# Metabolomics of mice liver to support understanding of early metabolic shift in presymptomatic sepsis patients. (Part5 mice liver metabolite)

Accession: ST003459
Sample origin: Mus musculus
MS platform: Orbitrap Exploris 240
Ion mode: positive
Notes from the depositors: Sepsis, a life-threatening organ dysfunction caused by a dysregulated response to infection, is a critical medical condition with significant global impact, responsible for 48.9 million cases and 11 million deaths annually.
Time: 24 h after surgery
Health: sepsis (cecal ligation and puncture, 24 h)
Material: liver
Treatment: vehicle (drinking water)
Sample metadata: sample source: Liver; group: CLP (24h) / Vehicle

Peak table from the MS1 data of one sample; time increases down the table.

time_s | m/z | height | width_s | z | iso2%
409 | 330.239 | 8.1e5 | 3 | - | -
409 | 277.158 | 6.2e5 | 3 | - | -
409 | 847.469 | 6.0e5 | 3 | 2 | -
409 | 565.315 | 4.2e5 | 3 | 3 | -
409 | 500.308 | 4.1e5 | 3 | - | -
409 | 352.221 | 2.9e5 | 3 | - | -
409 | 318.181 | 2.9e5 | 3 | - | -
409 | 188.093 | 1.7e5 | 3 | - | -
409 | 682.371 | 1.7e5 | 3 | - | -
409 | 710.914 | 1.3e5 | 3 | - | -
410 | 608.386 | 9.2e5 | 3 | 1 | -
410 | 839.473 | 5.3e5 | 3 | 2 | -
410 | 728.332 | 4.4e5 | 3 | 2 | -
410 | 428.797 | 4.3e5 | 3 | - | -
410 | 803.447 | 1.9e5 | 4 | - | -
410 | 567.312 | 1.8e5 | 3 | 3 | -
410 | 143.070 | 1.7e5 | 3 | - | -
410 | 350.219 | 1.1e5 | 3 | - | -
410 | 188.128 | 7.5e5 | 3 | - | -
410 | 495.821 | 7.4e5 | 3 | 2 | -
410 | 714.903 | 5.4e5 | 3 | - | -
410 | 556.801 | 4.2e5 | 3 | - | -
410 | 152.107 | 2.7e5 | 3 | - | -
410 | 711.061 | 2.5e5 | 3 | - | -
410 | 498.832 | 2.4e5 | 3 | - | -
410 | 202.144 | 2.3e5 | 3 | - | -
410 | 758.918 | 2.0e5 | 4 | - | -
410 | 125.096 | 2.0e5 | 21 | - | -
410 | 652.013 | 2.0e5 | 6 | 3 | -
410 | 803.589 | 2.0e5 | 3 | - | -
410 | 135.080 | 1.8e5 | 3 | - | -
410 | 142.123 | 1.7e5 | 3 | - | -
410 | 399.697 | 1.5e5 | 3 | - | -
410 | 803.300 | 1.2e5 | 5 | - | -
410 | 811.431 | 1.2e5 | 5 | - | -
410 | 644.687 | 1.1e5 | 3 | - | -
410 | 184.133 | 7.2e4 | 4 | - | -
411 | 631.817 | 5.7e5 | 3 | 2 | -
411 | 301.152 | 4.1e5 | 3 | - | -
411 | 153.091 | 3.0e5 | 5 | - | -
411 | 570.321 | 2.9e5 | 3 | - | -
411 | 232.154 | 2.7e5 | 3 | - | -
411 | 854.976 | 2.6e5 | 3 | - | -
411 | 803.732 | 2.1e5 | 3 | - | -
411 | 803.874 | 1.8e5 | 3 | - | -
411 | 271.116 | 1.1e5 | 4 | - | -
412 | 194.115 | 6.9e5 | 4 | - | -
412 | 664.303 | 5.2e5 | 3 | 2 | -
412 | 668.364 | 2.4e5 | 4 | - | -
412 | 795.067 | 1.2e5 | 3 | - | -
412 | 154.123 | 1.2e5 | 5 | - | -
412 | 131.961 | 7.4e4 | 78 | - | -
413 | 571.357 | 7.5e5 | 3 | - | -
413 | 623.317 | 6.9e5 | 3 | 2 | -
413 | 652.412 | 5.4e5 | 3 | - | -
413 | 173.117 | 5.1e5 | 4 | - | -
413 | 326.709 | 3.9e5 | 3 | - | -
413 | 109.101 | 3.8e5 | 8 | - | -
413 | 521.239 | 3.0e5 | 3 | - | -
413 | 505.949 | 2.5e5 | 3 | 3 | -
413 | 504.787 | 2.4e5 | 3 | - | -
413 | 883.124 | 1.7e5 | 3 | 3 | -
413 | 663.095 | 1.5e5 | 3 | - | -
413 | 662.844 | 1.4e5 | 3 | - | -
413 | 187.133 | 1.4e5 | 3 | - | -
413 | 884.125 | 1.1e5 | 3 | - | -
413 | 137.096 | 9.7e4 | 7 | - | -
413 | 372.189 | 9.2e4 | 3 | - | -
413 | 435.215 | 5.0e5 | 3 | 2 | -
413 | 781.209 | 3.4e5 | 3 | - | -
413 | 780.980 | 2.8e5 | 3 | 3 | -
413 | 741.859 | 2.8e5 | 3 | 2 | -
413 | 878.730 | 2.3e5 | 3 | - | -
413 | 372.259 | 1.8e5 | 5 | - | -
413 | 617.330 | 1.8e5 | 5 | - | -
413 | 708.069 | 1.4e5 | 3 | - | -
413 | 287.148 | 1.1e5 | 5 | - | -
413 | 795.191 | 1.0e5 | 4 | - | -
413 | 472.313 | 9.4e4 | 3 | - | -
414 | 443.287 | 7.6e5 | 3 | - | -
414 | 756.894 | 7.2e5 | 3 | 2 | -
414 | 718.722 | 5.6e5 | 5 | 3 | -
414 | 757.645 | 5.6e5 | 3 | - | -
414 | 594.807 | 4.8e5 | 3 | 2 | -
414 | 781.095 | 2.9e5 | 5 | - | -
414 | 703.391 | 2.8e5 | 5 | - | -
414 | 741.742 | 2.5e5 | 3 | - | -
414 | 761.420 | 2.1e5 | 4 | 3 | -
414 | 781.544 | 2.0e5 | 3 | - | -
414 | 373.245 | 1.8e5 | 4 | - | -
414 | 809.417 | 1.8e5 | 4 | - | -
414 | 804.932 | 1.6e5 | 3 | - | -
414 | 806.930 | 1.4e5 | 4 | - | -
414 | 571.068 | 1.3e5 | 3 | - | -
414 | 113.096 | 9.9e4 | 5 | - | -
414 | 245.150 | 4.6e5 | 3 | - | -
414 | 140.107 | 4.1e5 | 3 | - | -
414 | 95.085 | 4.0e5 | 6 | - | -
414 | 241.068 | 3.2e5 | 3 | - | -
414 | 613.362 | 2.8e5 | 3 | 2 | -
